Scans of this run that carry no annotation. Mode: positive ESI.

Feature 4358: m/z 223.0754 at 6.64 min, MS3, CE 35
#1 223.0750:999
#2 178.2616:196
#3 148.1849:158
#4 178.2981:149
#5 177.0693:145
#6 165.0716:143
#7 195.0785:123

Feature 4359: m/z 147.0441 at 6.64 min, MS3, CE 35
#1 91.0552:999
#2 119.0495:580
#3 147.0436:306
#4 73.8794:218

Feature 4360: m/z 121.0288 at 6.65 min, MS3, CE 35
#1 65.0390:999
#2 121.0302:382
#3 87.4754:319
#4 111.5988:305
#5 86.2652:260
#6 57.0877:250

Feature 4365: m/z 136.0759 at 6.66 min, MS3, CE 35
#1 77.0388:999
#2 91.0543:933
#3 136.0758:751
#4 95.0492:500
#5 93.0702:359
#6 108.0809:184
#7 93.0574:135
#8 65.0387:114
#9 108.0451:100
#10 78.0464:75

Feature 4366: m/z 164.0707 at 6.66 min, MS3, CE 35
#1 148.1813:999
#2 136.0762:804
#3 65.1077:592

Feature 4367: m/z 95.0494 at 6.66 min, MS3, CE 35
#1 77.0394:999
#2 95.0488:520
#3 65.2862:345

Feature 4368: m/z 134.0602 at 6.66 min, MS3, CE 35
#1 134.0602:999
#2 106.0656:480
#3 105.0340:256
#4 79.0546:192
#5 116.0499:118
#6 76.2914:65
#7 53.6524:64
#8 55.1300:56

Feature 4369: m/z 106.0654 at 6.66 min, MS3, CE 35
#1 106.0654:999
#2 77.0388:684
#3 79.0543:546
#4 95.0493:248
#5 51.0233:80

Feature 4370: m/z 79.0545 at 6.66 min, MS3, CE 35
#1 77.0388:999
#2 79.0544:379
#3 51.0234:198
#4 50.5398:64

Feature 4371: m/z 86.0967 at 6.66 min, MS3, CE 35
#1 59.6714:999
#2 86.0956:963
#3 67.1076:854

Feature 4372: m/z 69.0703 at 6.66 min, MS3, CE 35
#1 66.2097:999
#2 50.2452:986
#3 57.4397:963
#4 59.4360:955
#5 55.8785:889
#6 67.0485:881
#7 66.6542:879
#8 61.3000:872
#9 51.0316:852
#10 56.5963:848

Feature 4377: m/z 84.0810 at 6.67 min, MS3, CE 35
#1 84.0810:999
#2 56.0497:379
#3 82.0654:75
#4 55.0543:59
#5 67.0542:39
#6 69.0577:35
#7 69.1290:25
#8 52.0930:21

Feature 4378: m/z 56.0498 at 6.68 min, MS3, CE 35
#1 52.2349:999
#2 53.7214:859
#3 51.3980:847
#4 51.6737:757
#5 52.8412:727

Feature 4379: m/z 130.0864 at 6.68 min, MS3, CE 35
#1 85.7960:999
#2 52.2303:883
#3 89.7171:881

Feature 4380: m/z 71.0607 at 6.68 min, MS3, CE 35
#1 71.0610:999
#2 56.0371:553
#3 55.0292:394

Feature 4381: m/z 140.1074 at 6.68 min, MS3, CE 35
#1 71.0605:999
#2 111.0681:769

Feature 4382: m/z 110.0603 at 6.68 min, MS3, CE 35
#1 110.0604:999
#2 92.0503:361
#3 65.0390:239
#4 50.5946:128
#5 104.9469:124

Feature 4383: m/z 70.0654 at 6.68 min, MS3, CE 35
#1 70.0654:999
#2 54.2842:67

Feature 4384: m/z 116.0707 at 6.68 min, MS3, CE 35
#1 103.4131:999
#2 82.7382:951
#3 73.7671:946
#4 110.6253:877
#5 63.7771:849

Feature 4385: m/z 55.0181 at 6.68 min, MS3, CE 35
#1 51.4796:999
#2 52.4263:878
#3 53.1817:785

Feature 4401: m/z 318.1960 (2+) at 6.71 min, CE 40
#1 89.0600:999
#2 73.0287:706
#3 133.0860:274
#4 58.0416:129
#5 87.0443:109
#6 80.0549:98
#7 178.2837:56
#8 102.0672:46

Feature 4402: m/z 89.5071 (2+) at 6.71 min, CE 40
#1 72.9374:999
#2 113.9639:947
#3 55.9347:211
#4 178.2838:173
#5 87.0044:170
#6 72.0812:143
#7 99.9484:134
#8 72.0448:108
#9 77.9990:79
#10 99.3741:54

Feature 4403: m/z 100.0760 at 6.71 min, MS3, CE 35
#1 100.0757:999
#2 56.0499:394
#3 55.0543:128
#4 82.0653:122
#5 73.5506:92

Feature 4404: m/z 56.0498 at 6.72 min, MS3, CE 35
#1 56.0500:999
#2 50.3993:448
#3 50.1738:345
#4 50.6618:327
#5 50.9963:324

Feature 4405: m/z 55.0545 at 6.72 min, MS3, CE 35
#1 52.8775:999

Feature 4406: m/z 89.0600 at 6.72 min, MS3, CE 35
#1 83.8272:999
#2 59.3384:874
#3 61.5008:867

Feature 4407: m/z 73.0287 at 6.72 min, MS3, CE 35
#1 51.4259:999
#2 70.2343:902
#3 66.1769:874
#4 60.5103:839
#5 53.1801:823
#6 71.3206:804
#7 56.2728:796
#8 63.3449:778
#9 62.1951:758
#10 58.4079:738

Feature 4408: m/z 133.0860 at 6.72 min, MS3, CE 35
#1 74.5751:999
#2 80.3920:991

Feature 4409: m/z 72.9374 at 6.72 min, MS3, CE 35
#1 72.9374:999
#2 55.9347:350

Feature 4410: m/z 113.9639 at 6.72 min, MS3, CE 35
#1 72.9375:999
#2 79.7480:146
#3 69.2534:144
#4 107.6237:139
#5 97.4695:133

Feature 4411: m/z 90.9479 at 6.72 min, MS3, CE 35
#1 72.9373:999
#2 72.2426:501
#3 70.9083:422
#4 56.5098:420

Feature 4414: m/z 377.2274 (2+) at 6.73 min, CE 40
#1 89.0600:999
#2 133.0861:291
#3 87.0444:179
#4 178.2710:156
#5 178.2910:133
#6 57.0339:104
#7 101.0603:90
#8 55.0545:63
#9 73.0290:60
#10 84.0812:55

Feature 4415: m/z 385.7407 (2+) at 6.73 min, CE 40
#1 89.0600:999
#2 133.0860:331
#3 87.0443:174
#4 178.2736:143
#5 57.0339:119
#6 101.0602:94
#7 73.0285:86
#8 145.0859:74
#9 181.1561:56
#10 109.0658:50

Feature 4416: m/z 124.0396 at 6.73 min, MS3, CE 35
#1 124.0394:999
#2 80.0499:468
#3 78.0342:257
#4 96.0450:92
#5 68.3209:46

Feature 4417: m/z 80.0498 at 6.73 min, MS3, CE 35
#1 80.0497:999
#2 53.0387:162

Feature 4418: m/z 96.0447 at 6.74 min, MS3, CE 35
#1 96.0446:999
#2 78.0341:177
#3 68.0500:96
#4 88.9644:48
#5 90.5440:45

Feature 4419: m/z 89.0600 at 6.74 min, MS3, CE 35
#1 84.3129:999
#2 59.5460:925
#3 86.1247:915
#4 56.6642:867
#5 68.5922:808
#6 81.8644:802
#7 52.9489:783
#8 62.7682:772
#9 58.2942:755
#10 74.0145:751

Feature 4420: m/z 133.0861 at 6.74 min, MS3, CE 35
#1 68.8785:999
#2 125.9140:905
#3 126.6926:763
#4 106.9920:748
#5 62.5328:687
#6 74.2925:684
#7 131.4920:678
#8 104.4449:678
#9 75.1902:676
#10 116.3673:676

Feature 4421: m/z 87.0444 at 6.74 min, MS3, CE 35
#1 68.9017:999
#2 71.7206:942
#3 76.9686:829

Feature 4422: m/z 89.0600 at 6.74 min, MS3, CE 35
#1 74.6660:999
#2 52.9404:842
#3 59.5368:818
#4 67.8671:798
#5 59.4155:756
#6 62.9285:754
#7 61.9837:737
#8 87.3792:727
#9 57.6464:722
#10 56.8304:717

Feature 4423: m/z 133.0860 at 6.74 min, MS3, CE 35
#1 92.6758:999
#2 59.7551:813
#3 87.6508:798
#4 96.1947:779

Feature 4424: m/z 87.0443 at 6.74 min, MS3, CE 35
#1 63.9350:999
#2 57.9645:980

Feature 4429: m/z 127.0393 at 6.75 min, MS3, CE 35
#1 127.0390:999
#2 109.0279:80
#3 53.0387:74
#4 51.9103:39

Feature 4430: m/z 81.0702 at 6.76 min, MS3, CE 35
#1 79.0548:999
#2 53.0391:914
#3 81.0704:681
#4 72.5102:352

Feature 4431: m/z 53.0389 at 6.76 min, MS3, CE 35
#1 51.0229:999

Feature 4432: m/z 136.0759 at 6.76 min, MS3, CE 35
#1 77.0391:999
#2 91.0546:815
#3 136.0771:442
#4 95.0491:408
#5 93.0710:293
#6 74.9211:205
#7 61.3043:177

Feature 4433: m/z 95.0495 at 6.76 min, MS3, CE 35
#1 77.0394:999
#2 95.0498:836
#3 91.3945:318
#4 84.0477:315
#5 76.4147:271

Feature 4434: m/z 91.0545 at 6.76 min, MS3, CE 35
#1 91.0543:999
#2 65.0392:627

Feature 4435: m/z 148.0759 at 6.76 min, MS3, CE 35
#1 106.0659:999
#2 148.0760:869
#3 130.0656:378
#4 123.6610:320
#5 89.7590:319
#6 71.7241:312

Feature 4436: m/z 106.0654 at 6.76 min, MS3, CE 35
#1 106.0652:999
#2 79.0547:307
#3 77.0390:231
#4 54.3074:79

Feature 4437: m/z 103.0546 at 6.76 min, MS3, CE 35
#1 77.0390:999
#2 103.0545:597
#3 95.0492:300

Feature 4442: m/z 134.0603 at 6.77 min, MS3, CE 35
#1 134.0599:999
#2 106.0655:633
#3 105.0337:254
#4 79.0547:158
#5 116.0510:107
#6 130.6807:91
#7 69.8858:73

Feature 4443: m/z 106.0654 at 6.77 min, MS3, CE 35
#1 106.0654:999
#2 77.0388:615
#3 79.0546:511
#4 95.0496:204
#5 80.5370:51
#6 52.2654:49
#7 70.8787:47

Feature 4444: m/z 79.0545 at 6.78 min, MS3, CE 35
#1 77.0389:999
#2 79.0542:348
#3 51.0233:214
#4 52.0260:73

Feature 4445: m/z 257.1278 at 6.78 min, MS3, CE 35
#1 178.2834:999
#2 148.1734:580
#3 165.0737:258
#4 82.4034:218
#5 50.6454:212
#6 110.0126:206

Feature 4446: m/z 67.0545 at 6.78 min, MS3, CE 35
#1 57.8655:999
#2 55.6785:989
#3 51.7181:976
#4 52.6685:970
#5 62.8980:950
#6 51.0220:926
#7 64.6390:905
#8 60.2944:896
#9 54.8853:893
#10 61.9420:854

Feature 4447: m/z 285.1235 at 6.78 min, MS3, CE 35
#1 178.2851:999
#2 148.1696:407
#3 148.1907:345
#4 84.1711:315
#5 70.8468:274
#6 109.4422:241
#7 105.4709:236
#8 67.9606:235

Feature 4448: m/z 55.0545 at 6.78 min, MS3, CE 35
#1 50.1564:999
#2 51.7396:878
#3 52.7218:856

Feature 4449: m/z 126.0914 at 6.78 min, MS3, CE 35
#1 55.0545:999
#2 84.4111:799
#3 63.2819:728
#4 57.1206:724
#5 62.1917:712
#6 89.4793:705
#7 107.7727:698
#8 91.7192:684
#9 97.4561:659
#10 118.9023:656

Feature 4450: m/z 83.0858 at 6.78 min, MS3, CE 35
#1 55.0544:999
#2 80.9268:574

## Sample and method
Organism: Homo sapiens
Mass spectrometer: Thermo Fusion Tribrid Orbitrap
Study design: Untargeted metabolomics of human feces was used to find candidate activators of the aryl hydrocarbon receptor produced by gut microbiota. Feces came from people at risk for cardiovascular disease in a crossover feeding trial with defined diets.
Extract: 80% methanol with 0.1% formic acid
Material: feces
Run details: treatment: defined diet; chromatography: Reversed phase; BEH C18 column (2.1 × 100 mm, 1.7 µm particle size; )
Dataset: Global profiling for human feces
